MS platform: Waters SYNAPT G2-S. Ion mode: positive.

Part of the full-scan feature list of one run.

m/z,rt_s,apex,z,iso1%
308.015,1212,2.8e2,-,-
359.240,1212,2.0e2,-,-
303.016,1212,1.7e2,-,-
258.965,1213,2.1e2,-,-
356.968,1213,1.7e2,-,-
123.040,1213,1.5e2,-,-
465.006,1213,1.3e2,-,-
209.173,1214,2.1e2,-,-
436.941,1214,1.8e2,-,-
801.250,1214,1.4e2,-,-
404.991,1215,3.8e2,-,-
400.976,1215,3.3e2,-,-
570.592,1215,2.5e2,-,-
302.018,1215,2.1e2,-,-
203.065,1215,1.9e2,-,-
761.212,1216,3.6e2,-,-
180.979,1216,1.9e2,-,-
802.240,1216,1.6e2,-,-
142.975,1216,1.6e2,-,-
368.423,1216,1.6e2,-,-
302.021,1216,1.5e2,-,-
340.993,1216,1.4e2,-,-
752.250,1216,1.3e2,-,-
443.030,1216,1.3e2,-,-
637.468,1216,1.3e2,-,-
307.014,1217,4.7e2,-,-
158.996,1217,2.9e2,-,-
226.179,1217,2.6e2,-,-
170.128,1217,2.3e2,-,-
228.014,1217,1.4e2,-,-
325.008,1217,1.3e2,-,-
752.232,1218,3.8e2,-,-
101.020,1218,2.6e2,-,-
226.021,1218,2.1e2,-,-
278.950,1218,1.8e2,-,-
127.025,1218,1.8e2,-,-
202.067,1219,1.5e2,-,-
107.008,1219,1.4e2,-,-
306.306,1220,3.1e2,-,-
280.096,1220,2.9e2,-,-
273.166,1220,2.6e2,-,-
195.184,1220,2.0e2,-,-
287.042,1221,3.9e2,-,-
799.243,1221,3.7e2,-,-
182.999,1221,3.6e2,-,-
286.046,1221,2.7e2,-,-
300.023,1221,2.4e2,-,-
271.164,1221,2.0e2,-,-
184.995,1221,1.6e2,-,-
125.019,1222,2.6e2,-,-
610.174,1222,2.1e2,-,-
570.454,1222,1.4e2,-,-
335.339,1223,2.2e2,-,-
399.980,1223,1.8e2,-,-
209.156,1223,1.4e2,-,-
326.376,1224,3.8e2,-,-
515.542,1224,3.6e2,-,-
423.198,1224,1.5e2,-,-
230.247,1225,2.7e2,-,-
244.020,1225,2.5e2,-,-
308.015,1225,2.4e2,-,-
400.970,1225,2.1e2,-,-
225.023,1225,2.1e2,-,-
142.977,1225,1.9e2,-,-
540.981,1225,1.5e2,-,-
383.998,1227,3.0e2,-,-
799.250,1227,2.8e2,-,-
324.982,1227,2.2e2,-,-
413.260,1227,1.4e2,-,-
241.271,1228,3.0e2,-,-
187.125,1228,2.2e2,-,-
401.217,1228,1.7e2,-,-
103.074,1229,2.0e2,-,-
267.040,1229,1.6e2,-,-
301.016,1230,4.7e2,-,-
149.024,1230,2.9e2,-,-
129.102,1230,2.2e2,-,-
300.994,1230,1.5e2,-,-
705.131,1230,1.3e2,-,-
273.169,1231,2.5e2,-,-
667.475,1231,1.4e2,-,-
203.061,1231,1.3e2,-,-
399.247,1232,1.9e2,-,-
459.477,1233,4.7e2,-,-
258.999,1233,3.3e2,-,-
762.215,1233,2.5e2,-,-
296.955,1233,1.6e2,-,-
259.996,1233,1.4e2,-,-
214.954,1234,3.8e2,-,-
429.240,1234,1.6e2,-,-
274.974,1234,1.6e2,-,-
184.001,1234,1.5e2,-,-
512.415,1234,1.5e2,-,-
355.069,1234,1.4e2,-,-
835.241,1235,2.5e2,-,-
348.325,1235,2.5e2,-,-
244.980,1235,2.3e2,-,-
278.954,1235,2.0e2,-,-
258.959,1235,1.4e2,-,-
711.207,1236,4.2e2,-,-
414.952,1236,4.1e2,-,-
687.196,1236,4.0e2,-,-
200.974,1236,2.1e2,-,-
551.629,1236,2.0e2,-,-
376.354,1236,1.7e2,-,-
402.407,1236,1.4e2,-,-
161.040,1236,1.4e2,-,-
593.435,1236,1.3e2,-,-
160.044,1237,2.0e2,-,-
141.005,1237,1.9e2,-,-
800.257,1237,1.8e2,-,-
392.242,1237,1.6e2,-,-
127.025,1237,1.6e2,-,-
176.107,1237,1.4e2,-,-
336.192,1237,1.3e2,-,-
611.187,1238,2.6e2,-,-
245.018,1238,2.4e2,-,-
368.022,1238,1.9e2,-,-
384.997,1240,3.1e2,-,-
359.239,1240,2.7e2,-,-
189.112,1240,1.9e2,-,-
466.000,1240,1.6e2,-,-
516.536,1240,1.5e2,-,-
799.244,1241,4.3e2,-,-
258.997,1241,3.7e2,-,-
247.165,1241,2.7e2,-,-
612.183,1241,2.6e2,-,-
300.988,1241,2.4e2,-,-
688.194,1241,2.1e2,-,-
199.978,1241,1.8e2,-,-
369.015,1241,1.3e2,-,-
694.187,1242,2.1e2,-,-
158.997,1242,1.8e2,-,-
801.257,1242,1.5e2,-,-
439.170,1242,1.5e2,-,-
309.010,1243,3.0e2,-,-
423.196,1243,1.6e2,-,-
375.211,1244,3.2e2,-,-
496.956,1244,1.6e2,-,-
167.153,1245,1.6e2,-,-
339.968,1245,1.4e2,-,-
195.186,1245,1.4e2,-,-
242.283,1245,1.4e2,-,-
659.475,1246,1.6e2,-,-
413.260,1246,1.4e2,-,-
836.232,1247,3.2e2,-,-
835.238,1247,2.7e2,-,-
302.020,1247,1.8e2,-,-
359.238,1248,3.8e2,-,-
324.984,1248,3.2e2,-,-
340.986,1248,2.4e2,-,-
280.096,1248,1.8e2,-,-
399.977,1248,1.8e2,-,-
436.941,1248,1.8e2,-,-
230.245,1248,1.6e2,-,-
209.155,1249,1.7e2,-,-
107.060,1249,1.6e2,-,-
570.455,1252,2.0e2,-,-
244.978,1252,1.9e2,-,-
780.144,1252,1.5e2,1,73
203.062,1252,1.4e2,-,-
326.375,1253,2.5e2,-,-
614.481,1253,1.9e2,-,-
281.050,1253,1.7e2,-,-
327.377,1253,1.3e2,-,-
710.210,1254,3.8e2,-,-
404.987,1254,3.7e2,-,-
799.246,1254,3.3e2,-,-
308.014,1254,2.6e2,-,-
540.985,1254,2.6e2,-,-
156.965,1254,2.0e2,-,-
101.949,1254,1.6e2,-,-
354.283,1255,3.6e2,-,-
421.966,1255,1.8e2,-,-
243.986,1255,1.5e2,-,-
413.264,1256,2.4e2,-,-
102.009,1257,3.3e2,-,-
268.032,1257,1.6e2,-,-
316.993,1257,1.4e2,-,-
340.991,1257,1.4e2,-,-
658.504,1257,1.4e2,-,-
126.998,1258,1.8e2,-,-
663.447,1258,1.8e2,-,-
278.950,1258,1.5e2,-,-
282.998,1258,1.4e2,-,-
800.243,1259,3.8e2,-,-
611.181,1259,3.7e2,-,-
404.995,1259,1.6e2,-,-
287.039,1260,3.9e2,-,-
752.231,1260,3.9e2,-,-
712.209,1260,1.7e2,-,-
258.961,1260,1.3e2,-,-
487.500,1261,3.2e2,-,-
687.192,1261,2.3e2,-,-
384.993,1261,2.3e2,-,-
466.992,1261,2.0e2,-,-
267.035,1263,2.9e2,-,-
306.309,1263,2.1e2,-,-
761.215,1264,3.8e2,-,-
835.228,1264,3.6e2,-,-
184.000,1264,1.8e2,-,-
593.439,1264,1.3e2,-,-
100.971,1265,2.6e2,-,-
399.977,1265,2.3e2,-,-
346.310,1265,2.1e2,-,-
715.155,1265,1.8e2,-,-
209.153,1265,1.7e2,-,-
260.954,1265,1.4e2,-,-
327.379,1265,1.4e2,-,-
405.991,1265,1.4e2,-,-
550.630,1266,3.8e2,-,-
694.180,1266,2.3e2,-,-
359.242,1266,2.2e2,-,-
687.201,1267,3.3e2,-,-
496.953,1267,1.9e2,-,-
570.594,1267,1.6e2,-,-
516.537,1267,1.5e2,-,-
420.968,1268,3.8e2,-,-
711.214,1268,2.8e2,-,-
200.989,1268,1.7e2,-,-
339.968,1268,1.6e2,-,-
286.046,1269,3.2e2,-,-
228.008,1269,3.0e2,-,-
368.423,1269,1.9e2,-,-
536.164,1269,1.7e2,-,-
169.130,1269,1.5e2,-,-
143.037,1270,4.7e2,-,-
244.980,1270,1.9e2,-,-
174.090,1270,1.8e2,-,-
285.010,1270,1.8e2,-,-
155.974,1270,1.6e2,-,-
231.122,1270,1.6e2,-,-
593.940,1270,1.4e2,-,-
487.504,1271,4.8e2,-,-
268.035,1271,1.7e2,-,-
312.362,1271,1.3e2,-,-
711.206,1272,4.5e2,-,-
686.204,1272,3.8e2,-,-
145.029,1272,2.6e2,-,-
464.999,1272,2.2e2,-,-
273.167,1272,2.0e2,-,-
247.166,1272,1.8e2,-,-
802.236,1272,1.5e2,-,-
354.280,1273,3.8e2,-,-
835.234,1273,3.3e2,-,-
480.977,1273,2.6e2,-,-
460.477,1274,1.7e2,-,-
752.235,1276,3.6e2,-,-
799.238,1276,3.4e2,-,-
384.996,1276,2.5e2,-,-
368.022,1276,2.0e2,-,-
203.064,1276,1.4e2,-,-
526.428,1276,1.4e2,-,-
268.032,1277,2.4e2,-,-
401.214,1277,1.8e2,-,-
375.209,1277,1.5e2,-,-
340.987,1278,2.2e2,-,-
133.063,1279,4.3e2,-,-
570.453,1279,1.6e2,-,-
356.962,1280,1.7e2,-,-
611.190,1280,1.6e2,-,-
762.222,1280,1.6e2,-,-
244.978,1280,1.6e2,-,-
228.012,1280,1.4e2,-,-
369.015,1280,1.3e2,-,-
175.132,1281,2.8e2,-,-
247.169,1281,1.3e2,-,-
145.027,1282,3.9e2,-,-
123.040,1282,2.2e2,-,-
551.628,1282,2.1e2,-,-
241.272,1282,2.1e2,-,-
420.961,1282,1.8e2,-,-
400.978,1282,1.8e2,-,-
158.997,1282,1.4e2,-,-
258.996,1283,3.0e2,-,-
423.197,1283,1.4e2,-,-
389.395,1283,1.3e2,-,-
102.010,1284,1.8e2,-,-
320.295,1284,1.7e2,-,-
310.199,1285,2.0e2,-,-
688.206,1285,1.6e2,-,-
312.192,1285,1.3e2,-,-
129.102,1286,2.3e2,-,-
189.112,1286,1.6e2,-,-
496.955,1286,1.5e2,-,-
127.023,1286,1.4e2,-,-
141.005,1286,1.3e2,-,-
540.985,1286,1.3e2,-,-
753.232,1286,1.3e2,-,-
284.047,1287,3.2e2,-,-
335.341,1287,2.1e2,-,-
161.041,1287,2.0e2,-,-
126.999,1287,2.0e2,-,-
711.197,1287,1.4e2,-,-
752.242,1288,2.2e2,-,-
715.158,1288,2.0e2,-,-
200.976,1288,1.5e2,-,-
170.128,1289,3.4e2,-,-
306.310,1289,2.5e2,-,-
242.993,1289,1.9e2,-,-
399.249,1290,2.3e2,-,-
465.006,1290,2.2e2,-,-
383.995,1290,1.9e2,-,-
398.967,1290,1.9e2,-,-
125.107,1290,1.8e2,-,-
280.978,1290,1.6e2,-,-
141.050,1290,1.4e2,-,-
143.040,1292,2.4e2,-,-
375.213,1292,2.2e2,-,-
203.061,1292,1.6e2,-,-
836.227,1293,2.1e2,-,-
402.408,1293,1.9e2,-,-
465.999,1293,1.4e2,-,-
516.535,1293,1.3e2,-,-
245.017,1294,2.7e2,-,-
230.247,1294,2.2e2,-,-
693.175,1295,4.1e2,-,-
171.149,1295,3.7e2,-,-
420.966,1295,2.9e2,-,-
209.153,1295,2.7e2,-,-
241.269,1295,2.2e2,-,-
340.985,1295,2.0e2,-,-
244.019,1295,1.8e2,-,-
107.060,1295,1.8e2,-,-
247.000,1295,1.7e2,-,-
274.973,1295,1.4e2,-,-
376.357,1295,1.3e2,-,-
200.971,1295,1.3e2,-,-
267.036,1296,2.0e2,-,-
301.021,1297,3.3e2,-,-
488.508,1297,2.0e2,-,-
280.095,1297,2.0e2,-,-
832.225,1298,2.4e2,-,-
420.973,1298,2.0e2,-,-
271.166,1298,1.8e2,-,-
231.122,1298,1.3e2,-,-
286.042,1299,4.5e2,-,-
800.241,1299,3.1e2,-,-
375.214,1299,3.0e2,-,-
300.022,1299,2.0e2,-,-
355.067,1299,1.9e2,-,-
637.463,1299,1.6e2,-,-
711.208,1300,4.4e2,-,-
536.157,1300,2.8e2,-,-
260.955,1300,2.2e2,-,-
383.999,1300,2.2e2,-,-
369.017,1300,1.8e2,-,-
177.125,1300,1.4e2,-,-
145.028,1301,2.6e2,-,-
244.980,1301,2.4e2,-,-
172.943,1301,2.2e2,-,-
323.992,1302,3.4e2,-,-
143.037,1302,3.2e2,-,-
101.019,1302,2.6e2,-,-
688.193,1302,1.6e2,-,-
280.982,1302,1.4e2,-,-
213.112,1303,2.7e2,-,-
200.987,1303,1.9e2,-,-
570.597,1303,1.6e2,-,-
614.479,1303,1.5e2,-,-
279.279,1303,1.4e2,-,-
752.222,1304,3.9e2,-,-
228.006,1304,2.4e2,-,-
413.266,1304,2.2e2,-,-
359.239,1305,3.5e2,-,-
301.017,1305,2.8e2,-,-
107.060,1305,1.4e2,-,-
278.951,1305,1.3e2,-,-
200.974,1306,1.6e2,-,-
125.107,1306,1.3e2,-,-
550.629,1308,3.4e2,-,-
693.182,1308,3.3e2,-,-
835.237,1308,3.1e2,-,-
464.998,1308,2.4e2,-,-
389.014,1308,2.3e2,-,-
681.490,1308,1.5e2,-,-
705.130,1308,1.5e2,-,-
187.125,1309,3.3e2,-,-
100.024,1309,2.4e2,-,-
401.217,1309,2.1e2,-,-
228.012,1309,1.8e2,-,-
160.044,1309,1.6e2,-,-
658.505,1309,1.6e2,-,-
184.995,1309,1.5e2,-,-
140.988,1309,1.5e2,-,-
260.957,1310,2.4e2,-,-
167.154,1310,1.6e2,-,-
243.019,1311,4.4e2,-,-
836.235,1311,2.5e2,-,-
384.994,1311,2.4e2,-,-
267.037,1311,1.9e2,-,-
312.191,1311,1.6e2,-,-
326.377,1312,4.1e2,-,-
536.167,1312,1.8e2,-,-
488.510,1312,1.5e2,-,-
165.113,1313,3.2e2,-,-
367.019,1313,2.8e2,-,-
348.327,1313,2.5e2,-,-
344.983,1313,2.2e2,-,-
835.246,1313,1.8e2,-,-
